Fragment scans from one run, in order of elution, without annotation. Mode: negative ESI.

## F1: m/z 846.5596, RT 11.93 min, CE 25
strong (>30%): 786.6027 778.5749 331.2619 281.2467
medium (5-30%): 464.3143 297.2781 295.2629 227.1665
weak (<5%): 253.8829 126.9035

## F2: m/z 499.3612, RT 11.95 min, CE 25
strong (>30%): 499.3621 261.1325 255.2313 243.1211 187.0956 125.0954
medium (5-30%): 294.8853 230.2669 226.9647 158.9765

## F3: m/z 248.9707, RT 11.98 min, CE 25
strong (>30%): 248.9713 112.9838
medium (5-30%): 180.9107
weak (<5%): 136.9081

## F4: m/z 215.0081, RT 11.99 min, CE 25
strong (>30%): 215.0079
weak (<5%): 215.0570 215.0470 214.9692

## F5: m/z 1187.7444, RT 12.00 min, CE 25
strong (>30%): 1187.7522 433.2328 279.2306 152.9937
medium (5-30%): 697.4819 435.2505 415.2242 281.2475 126.9385 78.9573

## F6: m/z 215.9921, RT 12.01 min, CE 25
strong (>30%): 215.9916
weak (<5%): 144.0070

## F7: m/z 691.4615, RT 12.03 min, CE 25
strong (>30%): 126.9032
medium (5-30%): 645.5251
weak (<5%): 399.4307 264.2778

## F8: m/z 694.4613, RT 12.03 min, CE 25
strong (>30%): 126.9032
weak (<5%): 424.8574 187.2189 112.9838

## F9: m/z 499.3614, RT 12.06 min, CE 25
strong (>30%): 499.3654 261.1330 255.2312 243.1218 187.0956 125.0953
medium (5-30%): 294.8853 250.8988 226.9636 158.9770

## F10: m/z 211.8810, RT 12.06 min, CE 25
strong (>30%): 126.9032
medium (5-30%): 211.8807

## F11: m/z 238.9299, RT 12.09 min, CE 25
strong (>30%): 102.9551
medium (5-30%): 223.0268 195.1375 170.8822 126.9029 112.9840 96.9584
weak (<5%): 195.1015 180.9110 171.0082

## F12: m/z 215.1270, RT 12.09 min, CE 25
strong (>30%): 215.0079
weak (<5%): 215.0569 215.0470 214.9588

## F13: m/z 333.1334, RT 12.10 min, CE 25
strong (>30%): 265.1461
medium (5-30%): 264.8718 220.8813 196.8831 112.9839
weak (<5%): 152.8927 144.8889 76.9739

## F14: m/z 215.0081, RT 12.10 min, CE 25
strong (>30%): 215.0079
weak (<5%): 215.1264 214.9585

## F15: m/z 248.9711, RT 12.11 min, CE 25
strong (>30%): 248.9714 112.9838
medium (5-30%): 180.9108
weak (<5%): 136.9078

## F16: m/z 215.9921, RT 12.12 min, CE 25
strong (>30%): 215.9919
weak (<5%): 144.0072

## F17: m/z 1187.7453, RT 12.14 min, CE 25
strong (>30%): 1187.7389 433.2341 415.2218 279.2301 152.9937
medium (5-30%): 1130.5264 697.4813 281.2457 187.0135 78.9573

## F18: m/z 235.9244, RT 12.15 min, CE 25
strong (>30%): 168.0259 103.9185
medium (5-30%): 226.8699 226.8456 198.2715 191.9184 190.9260 146.9369 106.9417 87.9234

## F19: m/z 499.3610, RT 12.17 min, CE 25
strong (>30%): 499.3622 261.1314 255.2304 243.1220 187.0955 125.0953
medium (5-30%): 294.8849 250.8986 226.9642 158.9768

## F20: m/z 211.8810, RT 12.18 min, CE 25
strong (>30%): 126.9031
medium (5-30%): 211.8807

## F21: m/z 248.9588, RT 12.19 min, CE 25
strong (>30%): 112.9838
medium (5-30%): 180.9108

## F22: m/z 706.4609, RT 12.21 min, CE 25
strong (>30%): 126.9032
medium (5-30%): 503.8092
weak (<5%): 439.3354 380.8043 255.8590 236.0179 212.0482 159.8741 114.8772

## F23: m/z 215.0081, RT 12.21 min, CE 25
strong (>30%): 215.0078
weak (<5%): 215.1261 214.9582

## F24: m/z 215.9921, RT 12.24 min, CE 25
strong (>30%): 215.9916
weak (<5%): 144.0072

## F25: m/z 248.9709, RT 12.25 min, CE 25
strong (>30%): 248.9714 112.9838
medium (5-30%): 180.9109
weak (<5%): 136.9078

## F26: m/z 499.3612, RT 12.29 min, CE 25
strong (>30%): 499.3640 261.1324 255.2313 243.1228 187.0957 125.0953
medium (5-30%): 294.8845 226.9641 158.9763 126.9031

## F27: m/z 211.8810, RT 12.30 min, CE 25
strong (>30%): 126.9032
medium (5-30%): 211.8806

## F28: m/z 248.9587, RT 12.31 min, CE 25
strong (>30%): 112.9838
medium (5-30%): 180.9107
weak (<5%): 136.9084

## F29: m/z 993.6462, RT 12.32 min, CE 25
strong (>30%): 112.9838
medium (5-30%): 797.6501 180.9712

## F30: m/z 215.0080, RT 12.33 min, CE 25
strong (>30%): 215.0078
weak (<5%): 214.9579

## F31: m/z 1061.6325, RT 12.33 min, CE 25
strong (>30%): 112.9838
medium (5-30%): 248.9583 180.9711

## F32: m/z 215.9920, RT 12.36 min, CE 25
strong (>30%): 215.9916
weak (<5%): 144.0072

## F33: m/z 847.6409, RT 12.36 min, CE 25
strong (>30%): 797.6495
medium (5-30%): 168.0410

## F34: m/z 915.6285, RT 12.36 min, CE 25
strong (>30%): 102.9550
medium (5-30%): 797.6516

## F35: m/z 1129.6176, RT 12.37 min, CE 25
strong (>30%): 112.9839
medium (5-30%): 248.9585 180.9712
weak (<5%): 797.6472 316.9452 287.1503 180.8965

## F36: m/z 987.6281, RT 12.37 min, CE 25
strong (>30%): 174.9542 146.9593
weak (<5%): 118.9649 104.9521

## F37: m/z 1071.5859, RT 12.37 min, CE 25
strong (>30%): 897.5739 190.9264 146.9364 112.9838
medium (5-30%): 613.3414 338.6985 226.8784 174.9548 110.9370 102.9478

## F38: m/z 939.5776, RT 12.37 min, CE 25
strong (>30%): 797.6502 126.9032
medium (5-30%): 168.0424
weak (<5%): 541.0172 205.1279 157.1391 145.9589

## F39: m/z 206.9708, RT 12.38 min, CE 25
strong (>30%): 206.9708 162.9810
medium (5-30%): 164.8929 118.9912
weak (<5%): 121.0278

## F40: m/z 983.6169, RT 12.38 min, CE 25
strong (>30%): 797.6505 102.9550
medium (5-30%): 234.8029 170.9430 168.0403 112.9835
weak (<5%): 424.1829 214.0511 171.0074 121.8873

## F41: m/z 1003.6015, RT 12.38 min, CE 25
strong (>30%): 897.5719 267.9645 190.9263 146.9366 102.9470
medium (5-30%): 731.6483 613.3405 223.9794 95.9917 78.9576

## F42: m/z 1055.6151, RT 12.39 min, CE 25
strong (>30%): 174.9543
medium (5-30%): 242.9413 146.9589

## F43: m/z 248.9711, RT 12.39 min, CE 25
strong (>30%): 248.9714 112.9838
medium (5-30%): 180.9110

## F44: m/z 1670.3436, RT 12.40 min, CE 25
strong (>30%): 797.6494
medium (5-30%): 798.6543 168.0410
weak (<5%): 301.5404 88.6270 78.9574

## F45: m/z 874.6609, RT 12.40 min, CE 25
strong (>30%): 797.6565
medium (5-30%): 797.8044 752.4446 663.9238 537.8607 367.1246 235.7837 235.2074 168.0368 110.9297

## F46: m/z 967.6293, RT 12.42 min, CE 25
strong (>30%): 112.9838
medium (5-30%): 771.6342 180.9714

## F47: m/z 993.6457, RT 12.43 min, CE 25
strong (>30%): 112.9839
medium (5-30%): 797.6509 180.9716

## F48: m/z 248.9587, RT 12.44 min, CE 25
strong (>30%): 112.9838
medium (5-30%): 180.9108

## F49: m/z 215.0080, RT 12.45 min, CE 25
strong (>30%): 215.0079
weak (<5%): 215.0572 215.0467 214.9691 214.9599

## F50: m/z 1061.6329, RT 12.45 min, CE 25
strong (>30%): 112.9838
medium (5-30%): 248.9586 228.8758 180.9712
weak (<5%): 626.8317 454.2714 294.7537 234.2091 120.9281 107.0232

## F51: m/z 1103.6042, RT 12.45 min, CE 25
strong (>30%): 248.9585 112.9839
medium (5-30%): 316.9445 180.9706
weak (<5%): 675.2683 546.7527 479.1777 385.8861 196.2467 97.9627

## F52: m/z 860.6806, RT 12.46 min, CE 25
strong (>30%): 800.6454 311.2932 281.2466
medium (5-30%): 799.6552 798.6573 536.3701 309.2782 283.2620 168.0412
weak (<5%): 110.9295

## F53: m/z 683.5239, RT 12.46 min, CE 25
strong (>30%): 637.4169 506.7256 505.3188 468.8095 428.5143 122.1261 110.9317
medium (5-30%): 377.8778

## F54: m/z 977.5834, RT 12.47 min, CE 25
strong (>30%): 871.5574 190.9269 146.9368 102.9469
medium (5-30%): 587.3257 267.9664 85.0450 78.9573

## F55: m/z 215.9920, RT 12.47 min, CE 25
strong (>30%): 215.9914
weak (<5%): 144.0072

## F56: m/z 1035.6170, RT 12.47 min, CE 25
strong (>30%): 112.9838
medium (5-30%): 248.9584 180.9711
weak (<5%): 771.6323

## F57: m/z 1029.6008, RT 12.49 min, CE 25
strong (>30%): 174.9541
medium (5-30%): 242.9419 146.9595 104.9526
weak (<5%): 733.4258 250.0132

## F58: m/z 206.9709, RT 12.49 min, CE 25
strong (>30%): 206.9708 162.9810
medium (5-30%): 164.8938 118.9913
weak (<5%): 121.0277

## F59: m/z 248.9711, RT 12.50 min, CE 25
strong (>30%): 248.9713 112.9838
medium (5-30%): 180.9109
weak (<5%): 136.9081

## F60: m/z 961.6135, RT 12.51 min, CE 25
strong (>30%): 174.9543
medium (5-30%): 230.4984 146.9591 87.6502
weak (<5%): 205.5255 110.9325 110.8394 102.6999 90.1320

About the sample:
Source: Mus musculus
Mass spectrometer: Thermo Q Exactive Plus Orbitrap
Preparation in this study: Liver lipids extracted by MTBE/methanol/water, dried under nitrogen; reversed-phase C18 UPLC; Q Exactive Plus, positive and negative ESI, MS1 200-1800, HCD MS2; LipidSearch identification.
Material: liver
Treatment: normal diet
Genotype: LBP overexpression knock-in (LBP KI/KI)
Method: negative mode, reversed phase C18
Time: 16 weeks
Study: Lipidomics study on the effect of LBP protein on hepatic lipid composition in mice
